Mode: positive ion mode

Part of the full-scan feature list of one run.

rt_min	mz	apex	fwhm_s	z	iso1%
0.96	566.569	1.4e6	9	1	24
0.96	559.437	5.9e5	9	-	-
0.96	594.459	3.7e5	9	-	-
0.96	562.452	1.3e5	9	-	-
0.96	562.527	1.2e5	5	-	-
0.97	593.597	8.8e5	9	-	-
0.97	570.459	4.5e5	9	-	-
0.97	557.527	2.9e5	9	-	-
0.97	558.508	2.4e5	9	-	-
0.97	589.429	1.8e5	9	-	-
0.98	592.536	5.9e5	9	-	-
0.98	563.538	4.6e5	9	-	-
0.98	551.447	3.2e5	7	-	-
1.00	587.547	3.9e6	9	1	37
1.00	561.523	4.7e5	9	-	-
1.00	585.486	4.6e5	9	-	-
1.00	590.427	3.0e5	9	1	60
1.00	594.505	2.7e5	9	-	-
1.01	573.487	3.3e7	9	1	39
1.01	599.503	7.1e6	9	-	-
1.01	586.540	2.7e6	9	-	-
1.01	587.501	6.2e5	9	1	39
1.01	590.521	3.8e5	9	-	-
1.01	560.300	2.4e5	9	-	-
1.01	560.439	2.3e5	9	-	-
1.01	572.343	2.3e5	9	-	-
1.01	591.257	2.1e5	9	-	-
1.01	578.491	1.5e5	9	-	-
1.02	577.518	7.9e7	9	1	42
1.02	575.503	2.3e7	9	1	40
1.02	552.506	2.1e7	9	-	-
1.02	550.491	7.6e6	9	-	-
1.02	571.471	7.4e6	9	-	-
1.02	595.471	3.8e6	9	1	45
1.02	563.503	3.5e6	9	-	-
1.02	565.566	3.3e6	9	-	-
1.02	563.464	2.4e6	9	1	37
1.02	565.519	2.4e6	9	1	40
1.02	591.532	1.4e6	9	-	-
1.02	559.474	7.7e5	9	1	50
1.02	590.484	7.6e5	9	-	-
1.02	585.451	6.5e5	9	-	-
1.02	581.541	6.4e5	9	-	-
1.02	555.512	4.0e5	9	-	-
1.02	562.490	4.0e5	9	-	-
1.02	562.316	3.5e5	9	-	-
1.02	567.440	3.3e5	9	-	-
1.02	594.600	3.2e5	9	-	-
1.02	572.386	2.3e5	9	-	-
1.06	632.633	1.6e6	9	1	47
1.06	631.491	1.0e6	9	-	-
1.06	609.474	7.7e5	9	-	-
1.06	641.511	7.5e5	9	1	44
1.06	636.555	2.4e5	9	-	-
1.06	613.587	2.4e5	9	-	-
1.06	633.454	2.3e5	9	-	-
1.06	634.542	2.1e5	9	-	-
1.06	622.539	1.9e5	9	-	-
1.06	611.500	1.6e5	9	-	-
1.06	609.557	1.1e5	7	-	-
1.07	614.484	2.8e6	9	-	-
1.07	608.568	6.9e5	9	-	-
1.07	611.355	6.7e5	9	-	-
1.07	627.348	6.3e5	9	-	-
1.07	625.447	5.1e5	9	1	50
1.07	647.500	4.0e5	9	-	-
1.07	606.480	3.9e5	9	-	-
1.07	617.456	2.7e5	9	-	-
1.07	649.480	2.2e5	9	-	-
1.07	629.510	2.1e5	9	-	-
1.07	623.430	2.0e5	9	-	-
1.07	639.657	1.5e5	9	-	-
1.07	628.606	1.4e5	4	-	-
1.07	615.887	1.2e5	9	-	-
1.08	607.390	1.7e6	9	-	-
1.08	630.617	9.6e5	9	-	-
1.08	605.452	4.8e5	9	-	-
1.08	619.462	3.9e5	9	-	-
1.08	611.573	2.4e5	9	-	-
1.08	627.494	1.5e5	7	-	-
1.08	637.509	1.4e5	3	-	-
1.09	615.496	6.8e6	9	-	-
1.09	635.499	1.6e6	9	-	-
1.09	646.543	9.2e5	9	-	-
1.09	619.881	9.0e5	9	1	24
1.09	631.526	6.4e5	9	-	-
1.09	617.541	5.1e5	6	1	42
1.09	642.564	2.9e5	9	-	-
1.09	608.440	1.7e5	9	-	-
1.09	612.589	1.7e5	6	-	-
1.09	630.512	1.6e5	9	-	-
1.09	601.584	1.6e5	9	-	-
1.09	648.465	1.5e5	9	-	-
1.10	644.594	2.9e5	9	-	-
1.10	644.494	2.6e5	9	-	-
1.10	612.358	2.5e5	9	-	-
1.10	606.617	2.5e5	9	-	-
1.10	603.599	2.4e5	9	-	-
1.10	617.886	2.3e5	9	-	-
1.10	635.457	2.1e5	7	-	-
1.10	649.517	2.0e5	9	-	-
1.10	645.474	1.5e5	9	-	-
1.10	616.534	1.5e5	9	-	-
1.10	637.558	1.4e5	9	-	-
1.10	618.583	1.3e5	9	-	-
1.12	610.540	1.5e6	9	-	-
1.12	616.581	8.6e5	9	-	-
1.12	621.448	2.6e5	9	-	-
1.13	619.917	3.1e5	9	-	-
1.13	602.451	2.4e5	9	-	-
1.13	646.648	1.5e5	9	-	-
1.14	626.519	1.2e6	9	-	-
1.14	619.620	3.6e5	9	1	41
1.14	629.451	3.5e5	7	-	-
1.14	643.565	2.1e5	9	-	-
1.14	620.463	2.0e5	6	-	-
1.14	639.573	1.9e5	9	-	-
1.14	620.597	1.4e5	9	-	-
1.15	634.486	2.9e6	9	-	-
1.15	609.448	2.8e6	9	-	-
1.15	615.578	2.5e6	9	-	-
1.15	629.549	1.5e6	9	1	38
1.15	639.496	8.4e5	9	-	-
1.15	608.394	8.3e5	9	-	-
1.15	630.482	7.7e5	9	-	-
1.15	634.452	6.1e5	9	-	-
1.15	633.580	5.1e5	9	-	-
1.15	628.464	4.1e5	9	-	-
1.15	605.602	3.3e5	9	-	-
1.15	628.498	3.1e5	9	-	-
1.15	602.586	1.7e5	9	-	-
1.15	604.316	1.7e5	8	-	-
1.15	630.586	1.4e5	6	-	-
1.15	622.454	9.6e4	5	-	-
1.15	617.616	9.5e4	6	-	-
1.16	607.559	2.2e6	9	-	-
1.16	627.533	2.1e6	9	-	-
1.16	631.562	8.9e5	9	-	-
1.16	600.556	7.4e5	9	-	-
1.16	622.489	5.8e5	9	-	-
1.16	617.579	3.1e5	9	-	-
1.16	641.549	3.0e5	9	-	-
1.16	639.406	3.0e5	9	-	-
1.16	600.471	2.0e5	9	-	-
1.16	608.632	2.0e5	9	-	-
1.16	606.405	1.6e5	9	-	-
1.16	638.446	8.3e4	6	-	-
1.17	626.568	6.1e5	9	-	-
1.17	610.183	3.0e5	9	-	-
1.17	642.618	2.9e5	4	-	-
1.17	623.621	1.5e5	9	-	-
1.17	636.663	1.3e5	9	-	-
1.19	607.437	3.2e5	9	-	-
1.19	617.445	3.0e5	9	-	-
1.19	624.628	1.8e5	9	-	-
1.22	659.614	1.3e5	9	-	-
1.22	690.222	5.9e4	9	-	-
1.22	651.609	5.6e4	9	-	-
1.22	673.340	5.5e4	9	-	-
1.23	652.416	1.2e5	9	-	-
1.23	696.576	6.8e4	9	-	-
1.23	654.877	5.2e4	6	-	-
1.23	672.883	5.1e4	8	-	-
1.25	656.385	2.1e5	9	-	-
1.25	685.617	1.8e5	9	-	-
1.25	666.687	1.5e5	9	-	-
1.25	685.203	1.4e5	9	-	-
1.25	664.573	1.3e5	9	-	-
1.25	661.331	9.5e4	9	-	-
1.25	679.461	7.4e4	9	-	-
1.25	657.543	6.1e4	9	-	-
1.26	656.467	2.3e5	9	-	-
1.26	680.448	2.3e5	9	-	-
1.26	658.477	5.5e4	7	-	-
1.27	693.452	1.3e5	9	-	-
1.27	699.608	1.1e5	9	-	-
1.27	650.836	8.9e4	9	-	-
1.27	689.641	8.5e4	9	-	-
1.27	673.537	8.0e4	8	-	-
1.27	660.307	6.5e4	9	-	-
1.28	659.524	4.2e5	9	-	-
1.28	678.508	2.2e5	9	-	-
1.28	671.493	1.3e5	9	-	-
1.28	661.510	1.1e5	8	-	-
1.28	684.536	6.6e4	8	-	-
1.28	654.286	6.2e4	9	-	-
1.29	697.524	4.4e5	9	-	-
1.29	657.584	3.6e5	9	-	-
1.29	675.596	3.5e5	9	1	39
1.29	688.415	2.2e5	9	1	39
1.29	680.632	1.8e5	9	1	61
1.29	650.481	1.0e5	9	-	-
1.29	657.478	9.7e4	9	-	-
1.29	686.201	9.3e4	9	-	-
1.29	674.400	7.5e4	9	-	-
1.29	668.583	7.2e4	9	-	-
1.29	696.623	6.1e4	9	-	-
1.29	650.430	5.9e4	9	-	-
1.29	674.542	5.8e4	9	-	-
1.29	697.585	5.6e4	9	-	-
